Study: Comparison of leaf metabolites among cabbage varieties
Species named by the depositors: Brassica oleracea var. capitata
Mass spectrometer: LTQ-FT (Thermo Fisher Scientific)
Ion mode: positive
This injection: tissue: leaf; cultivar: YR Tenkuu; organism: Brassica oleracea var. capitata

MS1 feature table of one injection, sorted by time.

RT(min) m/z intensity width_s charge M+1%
40.92 718.582 8.0e3 15 - -
40.92 338.346 6.5e3 19 - -
40.95 309.997 1.9e4 21 - -
40.95 780.544 1.4e4 100 - -
40.95 469.364 4.6e3 13 - -
40.98 541.281 3.3e4 23 - -
40.98 493.117 9.0e3 19 - -
41.01 628.194 1.3e4 35 - -
41.01 1102.620 1.1e4 72 - -
41.01 540.622 9.4e3 26 - -
41.07 308.000 2.6e4 42 - -
41.07 1123.716 2.3e4 143 - -
41.07 495.113 1.6e4 45 - -
41.07 633.376 1.3e4 53 - -
41.07 359.261 8.6e3 27 - -
41.11 266.232 2.9e4 34 - -
41.11 309.997 1.6e4 10 - -
41.17 647.392 1.0e4 44 - -
41.17 694.452 9.1e3 34 - -
41.17 377.949 4.3e3 19 - -
41.20 381.035 3.6e4 19 - -
41.20 315.093 1.3e4 44 - -
41.20 610.211 8.2e3 26 - -
41.23 358.368 2.2e4 9 - -
41.23 463.130 2.2e4 72 - -
41.23 253.086 2.1e4 19 - -
41.23 778.523 1.6e4 48 1 63
41.26 454.287 1.9e4 19 - -
41.26 389.111 1.5e4 25 - -
41.26 378.017 5.9e3 23 - -
41.29 1102.740 7.9e3 15 - -
41.33 810.436 1.7e4 250 - -
41.33 493.117 1.4e4 32 - -
41.33 1118.763 1.1e4 29 - -
41.33 376.287 9.3e3 25 - -
41.36 541.281 3.7e4 38 - -
41.36 376.021 9.5e3 21 - -
41.36 377.046 9.2e3 46 - -
41.39 382.029 2.7e4 61 - -
41.39 811.877 7.4e3 28 - -
41.39 605.381 6.8e3 25 - -
41.39 381.026 5.7e3 19 - -
41.42 778.558 1.0e4 51 - -
41.45 818.412 2.3e4 34 - -
41.45 327.271 1.7e4 42 - -
41.45 383.367 1.6e4 50 - -
41.45 812.420 1.1e4 6 - -
41.45 695.464 1.0e4 21 - -
41.45 609.237 9.6e3 63 - -
41.49 608.266 4.4e3 13 - -
41.52 338.334 1.2e4 40 - -
41.52 810.453 1.1e4 66 - -
41.55 266.232 3.3e4 25 - -
41.55 539.627 1.4e4 19 - -
41.55 223.531 1.1e4 17 - -
41.55 540.956 9.1e3 13 - -
41.58 339.345 2.5e4 13 - -
41.61 249.206 1.3e4 21 - -
41.61 1124.751 9.9e3 11 - -
41.61 778.575 5.4e3 11 - -
41.64 540.604 1.5e4 31 - -
41.64 1124.722 1.5e4 70 - -
41.64 779.503 1.2e4 68 - -
41.64 541.615 1.2e4 17 - -
41.64 309.991 7.2e3 27 - -
41.68 309.997 2.1e4 15 - -
41.68 694.452 1.0e4 38 - -
41.68 612.290 9.5e3 23 - -
41.68 1146.751 6.5e3 13 - -
41.71 718.582 1.1e4 40 - -
41.71 726.391 7.4e3 38 - -
41.74 338.346 9.5e3 17 - -
41.77 818.914 2.1e4 17 - -
41.77 810.343 6.3e3 19 - -
41.80 1118.647 2.3e4 248 - -
41.83 345.281 1.7e4 34 - -
41.83 249.206 1.6e4 38 - -
41.87 641.270 1.5e4 116 - -
41.87 327.271 1.3e4 13 - -
41.87 376.021 9.4e3 27 - -
41.87 811.876 8.6e3 15 - -
41.90 541.281 3.1e4 40 - -
41.90 253.086 2.0e4 11 - -
41.90 496.347 1.5e4 11 - -
41.90 1139.574 8.8e3 44 - -
41.90 378.018 8.1e3 55 - -
41.90 1118.794 7.9e3 59 - -
41.90 757.463 6.0e3 15 - -
41.93 266.232 3.4e4 21 - -
41.93 379.045 1.3e4 23 - -
41.93 381.027 8.4e3 19 - -
41.96 309.997 1.7e4 13 - -
41.99 811.903 1.1e4 21 - -
41.99 377.046 9.1e3 25 - -
42.02 266.232 3.1e4 8 - -
42.02 583.414 2.1e4 13 - -
42.02 778.499 2.0e4 115 1 50
42.02 224.186 1.4e4 44 - -
42.02 726.344 1.3e4 21 - -
42.02 376.095 4.2e3 13 - -
